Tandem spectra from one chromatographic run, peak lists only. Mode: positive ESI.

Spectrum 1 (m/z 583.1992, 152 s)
168.0430;7
176.0068;9
200.0188;7
239.0828;7
312.2798;8
320.8900;7
326.3105;7
363.0386;8
375.1940;7
425.5052;9
426.3011;8
437.1653;11
463.0347;7
464.2401;11
481.2670;9
482.2765;7
488.2640;10
491.2083;11
527.9647;8
562.1406;7
562.6691;7
583.2037;100

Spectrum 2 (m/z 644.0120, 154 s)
83.0219;7
219.1012;8
248.9238;9
271.0412;7
287.1658;8
290.9271;8
294.9151;9
311.0509;9
412.8187;7
414.9731;7
448.7433;12
497.9947;7
519.6103;7
521.3520;10
529.0518;9
546.6914;8
560.9393;8
572.9018;7
591.0180;7
625.2760;11
641.0078;27
644.0114;100

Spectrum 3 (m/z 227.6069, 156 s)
89.0614;6
117.0394;7
126.0462;9
128.9476;8
135.1159;6
136.9315;8
139.0526;23
141.0608;7
145.0206;37
148.0564;25
157.0520;10
159.0331;6
161.0651;62
163.0311;29
167.0372;10
183.0803;29
186.9589;7
189.0442;35
205.0910;100
206.0964;7
207.0567;39
217.1263;7

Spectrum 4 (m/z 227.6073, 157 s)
89.0613;7
127.0074;8
134.9456;7
139.0562;28
145.0221;23
147.0485;14
148.0582;10
152.0575;14
157.9716;7
161.0686;68
163.0288;36
174.0728;17
181.0389;24
183.0804;100
186.9618;12
189.0459;26
192.7735;8
205.0917;99
206.0918;8
207.0553;63
208.1077;7
225.0669;11

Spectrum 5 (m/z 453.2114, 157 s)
393.2109;13
451.2160;100
453.2154;10

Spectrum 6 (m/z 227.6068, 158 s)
114.9666;11
133.1037;9
139.0295;6
139.0528;8
148.0580;11
155.0137;9
161.0084;8
161.0666;53
171.0351;12
174.0739;11
175.0575;7
181.9509;13
182.8639;9
183.0486;9
183.0792;47
183.1578;13
186.9585;11
189.0448;14
205.0934;100
206.0960;9
207.0509;48
218.1043;7

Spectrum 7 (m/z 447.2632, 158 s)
89.0606;17
103.0399;35
133.0870;28
147.0649;5
177.1124;9
191.0920;7
221.1425;5
235.1172;9
383.2250;6
393.2111;10
429.2334;100
430.2359;21
431.2355;5
447.2650;9

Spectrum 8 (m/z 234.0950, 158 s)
100.9905;10
115.0044;8
120.0828;11
125.0987;10
146.0475;12
148.0525;13
152.0642;13
152.9470;9
161.0644;12
178.9991;9
181.0406;10
181.0722;9
183.0168;11
183.0792;26
183.1709;8
189.0458;9
195.0537;9
197.0128;15
205.0450;11
205.0935;46
206.9777;11
234.0969;100

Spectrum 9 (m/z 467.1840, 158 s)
147.0406;4
167.0169;5
181.0389;4
189.0711;6
209.0576;4
233.0687;4
251.0879;7
259.0857;4
338.1748;4
397.0851;5
407.1880;15
408.1953;10
418.9936;4
456.7289;5
465.1958;100
467.1833;30

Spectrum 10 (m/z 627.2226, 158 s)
165.9557;7
228.9090;7
243.9425;11
245.9450;7
247.9339;10
266.8229;11
272.0280;7
272.9714;10
292.9371;7
309.9600;7
327.0988;7
392.1597;7
440.0534;7
477.9953;8
489.4740;7
506.0596;12
533.4636;8
562.2775;7
622.0292;8
624.0333;100
624.5364;7
625.0392;15

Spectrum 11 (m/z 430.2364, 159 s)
87.0459;8
89.0604;46
103.0406;17
133.0882;52
147.0646;4
177.1147;22
191.0932;5
221.1406;9
327.2016;6
415.2545;100
416.2563;9

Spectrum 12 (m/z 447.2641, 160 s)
87.0440;12
89.0614;25
103.0408;58
113.0612;6
121.0883;11
133.0867;44
147.0536;8
147.0675;11
175.1012;11
177.1144;8
191.0901;7
217.0777;7
221.1405;7
279.1343;6
323.1628;11
383.2245;14
393.2186;16
429.2337;100
430.2053;7
430.2376;45
431.2361;9
447.2617;19

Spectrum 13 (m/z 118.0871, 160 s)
76.9270;5
91.0552;16
115.0542;9
118.0880;100

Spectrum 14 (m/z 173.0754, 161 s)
88.0156;51
99.0026;32
131.8483;63
131.9279;44
132.0081;39
149.0136;37
150.0197;100
154.9438;30
157.0885;27

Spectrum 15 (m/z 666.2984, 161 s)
169.0292;9
183.2062;9
209.0782;9
246.9445;13
277.0914;9
314.8954;11
331.2213;10
333.8675;9
392.9214;11
440.3926;10
467.0308;11
478.0015;13
520.8401;11
521.9121;10
541.7178;9
558.8770;11
569.3153;100
570.3134;38
573.3246;10
622.0411;11
622.9629;14
663.2988;9

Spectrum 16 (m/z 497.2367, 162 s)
114.9829;2
143.0017;2
156.0815;2
161.9826;3
200.0796;3
225.1128;2
233.0698;2
247.0890;2
311.2013;2
334.3872;3
378.1076;2
387.0555;2
390.0491;2
398.0312;3
408.4638;2
421.4808;2
433.9696;2
453.1276;2
479.3167;2
494.2445;2
495.2402;25
497.2364;100

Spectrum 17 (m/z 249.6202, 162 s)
85.0500;5
125.0938;5
126.0426;11
130.0451;8
139.0517;8
148.0579;5
152.0586;6
161.0659;31
163.0275;20
170.0677;5
174.0712;10
181.0331;9
183.0798;24
187.0311;16
189.0439;21
190.0468;8
205.0918;36
206.0921;6
207.0543;43
225.0679;9
227.1048;100
233.0720;30

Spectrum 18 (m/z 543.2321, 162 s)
100.9506;6
138.0905;4
145.0147;8
163.0316;5
233.0729;12
251.0852;9
277.0898;14
278.0969;5
279.1063;5
300.8259;5
322.1921;4
365.1527;8
439.2081;6
453.1974;12
481.2614;5
495.9419;7
497.1738;8
497.2267;100
498.2283;37
499.2296;6
541.2764;10
543.2382;5

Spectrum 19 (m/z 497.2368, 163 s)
437.2386;8
495.2430;58
497.2361;100

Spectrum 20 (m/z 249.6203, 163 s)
89.0602;9
112.8540;6
139.0516;10
145.0194;10
146.0199;5
152.0575;10
161.0670;46
163.0285;10
174.0791;12
177.0409;7
181.0365;10
183.0797;32
185.0741;8
189.0444;29
193.0977;6
196.0839;9
204.0853;9
205.0928;38
207.0541;48
227.1048;100
228.1099;6
233.0696;25

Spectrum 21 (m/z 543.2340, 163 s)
88.1154;8
163.0143;8
207.0593;7
233.0712;28
251.0784;14
252.0865;9
253.0745;6
267.9254;5
271.9664;6
277.0940;19
299.0437;7
303.1142;9
321.1261;15
422.0149;6
453.2087;13
465.7582;6
472.2122;6
480.4802;5
497.2263;100
498.1950;11
498.2314;26
523.1935;6

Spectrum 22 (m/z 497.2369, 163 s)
437.2388;12
495.2410;100
497.2414;14

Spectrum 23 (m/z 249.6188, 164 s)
117.9942;13
131.0642;9
145.0167;25
152.0645;10
161.0448;9
161.0656;54
163.0311;23
166.0881;9
181.0387;11
183.0774;32
189.0437;58
196.0897;14
203.0891;12
205.0919;58
207.0110;11
207.0542;76
218.0997;17
225.0612;19
226.8941;8
227.1035;100
233.0717;50
235.0758;10

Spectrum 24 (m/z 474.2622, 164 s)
89.0608;36
133.0867;43
177.1134;17
221.1375;6
459.2809;100
460.2840;12

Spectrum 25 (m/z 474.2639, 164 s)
89.0609;45
103.0403;12
133.0871;42
177.1133;19
221.1403;6
459.2801;100
460.2856;12

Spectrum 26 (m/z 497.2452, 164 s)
437.2376;10
495.2418;100
497.2444;8

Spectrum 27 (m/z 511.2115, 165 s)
85.0318;4
237.0807;5
247.1695;4
370.8637;4
451.2176;18
455.2223;5
457.9683;6
509.1667;8
509.2227;100
511.2128;52

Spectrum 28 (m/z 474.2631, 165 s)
87.0457;7
89.0610;52
90.0650;4
103.0399;18
131.0714;7
133.0862;51
147.0640;5
177.1135;31
221.1384;8
265.1586;5
353.2066;4
459.2793;100
460.2877;15

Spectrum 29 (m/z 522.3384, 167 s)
89.0609;46
133.0870;43
177.1135;20
221.1396;7
309.1906;4
503.3070;100
504.3098;25
505.3105;6
520.3330;94
522.3385;5

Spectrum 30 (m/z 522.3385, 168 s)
89.0609;49
133.0869;55
177.1130;23
221.1388;7
503.3063;100
504.3097;23
505.3158;5
520.3327;96
522.3378;5

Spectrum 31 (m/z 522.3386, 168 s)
87.0449;4
89.0607;43
133.0866;44
177.1129;24
221.1391;6
503.3068;100
504.3099;23
505.3120;5
520.3329;88
522.3397;4

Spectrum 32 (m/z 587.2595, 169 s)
132.9877;7
145.0202;19
147.0446;9
177.0224;9
207.0577;9
251.0755;8
321.1210;12
365.1515;11
368.0742;7
372.9450;9
438.9946;8
484.9787;8
498.2244;7
522.3735;8
525.3159;7
526.5160;7
527.2784;12
541.2018;8
541.2487;100
542.2617;27
563.0158;8
567.2619;9

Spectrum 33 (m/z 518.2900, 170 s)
87.0450;6
89.0611;43
103.0401;6
133.0872;51
177.1129;25
221.1385;8
503.3065;100
504.3101;20

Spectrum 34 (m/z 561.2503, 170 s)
131.0818;6
174.9882;5
192.1028;6
212.9383;6
221.1392;6
234.1509;7
239.0895;4
293.0419;6
381.6758;5
385.2159;5
411.2268;5
412.4787;5
419.0959;5
446.8101;7
464.4484;5
483.8929;6
498.2578;6
499.9608;5
514.2306;4
539.9967;6
548.3375;5
561.2499;100

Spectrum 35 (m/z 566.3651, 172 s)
89.0608;27
133.0867;28
177.1131;12
547.3328;60
548.3347;18
564.3594;100
566.3630;6

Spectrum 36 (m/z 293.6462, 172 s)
89.0605;16
124.9919;8
145.0188;17
161.0665;25
163.0277;11
174.0710;9
183.0817;14
189.0432;29
196.0862;27
205.0927;16
207.0563;50
219.0991;10
227.1024;21
233.0729;41
240.1124;27
249.1199;41
251.0809;41
252.0885;9
259.0787;8
271.1317;100
272.1375;15
277.0971;40

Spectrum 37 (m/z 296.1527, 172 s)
99.1143;3
115.0520;4
117.0521;6
130.0693;4
131.0285;4
145.0141;3
155.0695;4
163.0308;3
175.0528;13
183.0819;3
193.0656;3
214.8303;3
215.0456;3
231.0403;4
251.9194;3
263.9905;5
272.1365;5
273.0526;3
278.1070;5
282.0842;4
294.1437;18
296.1531;100

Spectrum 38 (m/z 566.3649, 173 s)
89.0607;21
133.0868;26
177.1132;12
547.3326;62
548.3351;16
549.3404;4
564.3594;100
566.3654;5

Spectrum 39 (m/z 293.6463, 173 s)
89.0593;12
126.0459;11
139.0535;10
145.0195;34
161.0658;32
163.0282;23
181.0390;8
183.0792;8
189.0426;32
196.0879;13
207.0552;34
218.1085;8
225.0626;9
233.0705;47
240.1122;15
249.1197;60
251.0797;31
259.0904;9
271.1304;100
272.1324;8
277.0988;64
285.1638;9

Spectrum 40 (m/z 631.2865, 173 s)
189.0449;8
207.0568;15
233.0707;27
238.0704;7
251.0861;11
262.1202;7
277.0948;24
300.0704;7
406.9895;7
475.0971;6
523.2534;8
541.2574;20
558.4023;7
568.7476;7
584.7618;9
585.2749;100
586.2805;19
587.2723;17
589.2785;9
612.3324;8
625.9612;9
631.2850;14

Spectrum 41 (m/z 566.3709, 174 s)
89.0608;33
133.0871;36
177.1134;11
547.3323;58
548.3366;15
564.3591;100
566.3658;5

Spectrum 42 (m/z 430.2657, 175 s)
87.0454;57
89.0625;21
131.9277;9
133.0857;8
177.1111;28
190.0422;8
207.0307;9
282.9846;8
295.9306;8
301.0633;8
323.0160;9
333.0971;8
338.0683;8
350.2787;10
370.1388;9
375.1045;9
377.1515;8
403.1763;8
405.1239;10
413.2318;100
414.2452;8
416.7943;9

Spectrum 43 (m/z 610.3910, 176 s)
89.0609;21
133.0867;23
177.1134;11
591.3592;40
592.3642;12
608.3856;100
610.3903;6

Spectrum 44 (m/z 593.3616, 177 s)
87.0453;11
89.0610;61
131.0705;5
133.0872;76
134.0905;6
177.1128;43
178.1166;5
221.1398;13
265.1652;9
309.1925;7
397.2447;5
459.2784;5
547.3328;5
591.3599;100
593.3650;7

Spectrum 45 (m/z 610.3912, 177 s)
89.0609;25
133.0872;30
177.1136;11
591.3586;44
592.3635;12
608.3854;100
610.3920;7

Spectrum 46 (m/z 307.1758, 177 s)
89.0598;100
132.9997;21
133.0870;95
134.0875;16
139.0764;16
144.0866;33
155.0993;32
168.0524;22
177.1129;18
186.0828;13
188.1068;37
193.0642;12
221.1381;19
237.9877;14
254.1407;13
259.2497;20
265.1761;17
267.1218;24
277.0964;16
285.0176;17
286.9027;22
303.1405;18

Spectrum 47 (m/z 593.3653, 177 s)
87.0448;7
89.0611;52
131.0717;5
133.0872;85
177.1136;41
221.1395;15
265.1660;11
309.1913;6
353.2160;5
547.3320;5
591.3599;100
593.3641;6

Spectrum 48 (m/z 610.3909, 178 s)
89.0607;31
133.0872;30
177.1128;14
591.3585;42
592.3635;12
608.3846;100
610.3903;8

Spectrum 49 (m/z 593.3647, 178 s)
87.0449;7
89.0606;61
90.0641;5
131.0713;6
133.0868;80
175.0968;5
177.1142;35
178.1195;4
221.1392;9
265.1642;8
309.1890;7
327.2021;6
353.2188;5
459.2825;5
591.3601;100
593.3605;7

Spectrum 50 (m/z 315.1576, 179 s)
89.0604;7
90.0637;4
105.0151;5
133.0898;12
145.0250;4
148.0535;4
152.0603;4
161.0639;9
183.0829;5
189.0464;7
218.1068;7
232.1320;4
243.0681;4
249.1213;7
251.0840;15
271.1261;4
273.0939;4
277.0957;10
278.0930;4
293.1436;15
304.0579;4
315.1558;100

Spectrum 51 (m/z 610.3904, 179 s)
89.0608;31
133.0866;23
177.1139;10
591.3591;42
592.3578;12
608.3858;100
610.3931;6

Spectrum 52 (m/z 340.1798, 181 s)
89.0625;3
115.0605;1
126.0961;1
133.0858;2
144.0775;3
151.1007;1
166.0872;1
167.0940;1
178.1103;1
188.1018;1
205.1287;1
207.0445;1
210.1167;2
220.1259;1
285.2276;1
329.6877;1
336.1207;1
337.6718;2
338.1202;1
338.1740;3
338.6726;2
340.1793;100

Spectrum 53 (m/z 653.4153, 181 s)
87.0450;6
89.0609;57
131.0727;4
133.0869;65
134.0910;5
177.1127;25
221.1389;6
635.3846;91
636.3893;24
637.3939;6
653.4142;100

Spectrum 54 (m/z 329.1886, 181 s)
89.0602;100
102.0678;10
131.0631;9
133.0875;63
134.0851;11
137.1352;8
144.0168;10
144.0773;42
153.0835;13
166.0904;98
175.0983;18
177.1155;30
178.1179;23
181.0666;11
188.1036;51
210.1130;13
221.0953;14
223.1479;9
232.1347;13
233.0585;8
293.0327;8
329.1848;10

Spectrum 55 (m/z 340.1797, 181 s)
89.0603;4
133.0869;2
134.9623;1
142.0389;1
144.0782;2
157.0198;1
171.0508;1
177.1147;2
188.1062;1
189.1093;1
196.0918;1
210.1151;1
211.0440;1
240.1112;1
255.1496;1
271.0621;1
299.0862;1
325.4032;1
337.6753;1
338.1743;7
338.6718;1
340.1806;100

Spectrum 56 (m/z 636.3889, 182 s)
87.0461;9
89.0610;76
133.0872;100
134.0917;5
175.0983;8
177.1138;60
221.1407;21
265.1669;10
283.1802;5
309.1926;8
310.1910;5
353.2184;12
397.2456;4
415.2524;5
591.3629;4
636.3883;41

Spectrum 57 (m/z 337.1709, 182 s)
89.0603;24
133.0871;14
144.0789;7
161.0674;4
166.0912;11
171.1407;2
177.1141;4
188.1041;10
196.0855;3
207.0511;3
210.1193;9
221.1346;3
232.1245;2
233.0708;3
240.1124;3
251.0801;7
254.1468;3
277.0962;4
315.1586;7
321.1277;2
329.1818;4
337.1706;100

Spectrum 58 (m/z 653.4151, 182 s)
89.0609;51
133.0870;58
175.0977;4
177.1138;26
265.1664;5
309.1875;4
635.3859;89
636.3881;23
637.3893;8
653.4160;100

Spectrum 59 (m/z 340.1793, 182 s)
89.0621;4
111.0431;1
129.0715;1
133.0897;3
142.0327;1
144.0777;3
197.0827;1
208.9977;1
210.1141;1
221.1022;1
232.9258;1
235.1095;1
239.0064;1
243.1360;1
315.6631;1
317.1071;1
328.9137;1
329.6849;2
337.1726;2
338.1717;2
338.6511;1
340.1791;100

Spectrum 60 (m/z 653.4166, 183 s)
87.0462;13
89.0612;56
133.0866;87
134.0909;10
175.1014;5
177.1138;23
221.1369;4
265.1677;4
635.3878;68
636.3894;13
637.4004;7
653.4126;100

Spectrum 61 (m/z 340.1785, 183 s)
87.0300;2
89.0571;3
115.0919;3
117.0711;3
120.0505;3
133.0806;4
136.0737;3
147.0710;2
155.1017;7
178.1132;2
188.0484;2
247.9307;3
279.0675;2
281.1439;2
293.9387;2
312.0273;2
314.0991;3
329.1876;3
336.0468;3
337.6801;3
338.1825;9
340.1791;100

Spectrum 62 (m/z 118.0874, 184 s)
92.5308;5
118.0878;100

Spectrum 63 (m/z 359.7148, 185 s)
89.0605;100
90.0650;6
133.0873;75
144.0779;37
166.0923;73
177.1106;20
188.1057;43
207.0550;7
210.1176;24
221.1366;7
232.1320;26
233.0735;6
249.1179;5
254.1440;9
276.1589;8
283.1763;6
337.1667;10
337.6671;5
340.7125;10
351.2017;37
351.7002;20
352.2003;10

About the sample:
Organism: Homo sapiens
MS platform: maXis
Study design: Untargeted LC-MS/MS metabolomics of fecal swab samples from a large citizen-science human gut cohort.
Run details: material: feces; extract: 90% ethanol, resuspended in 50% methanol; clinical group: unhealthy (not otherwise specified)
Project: AmericanGut3K dataset
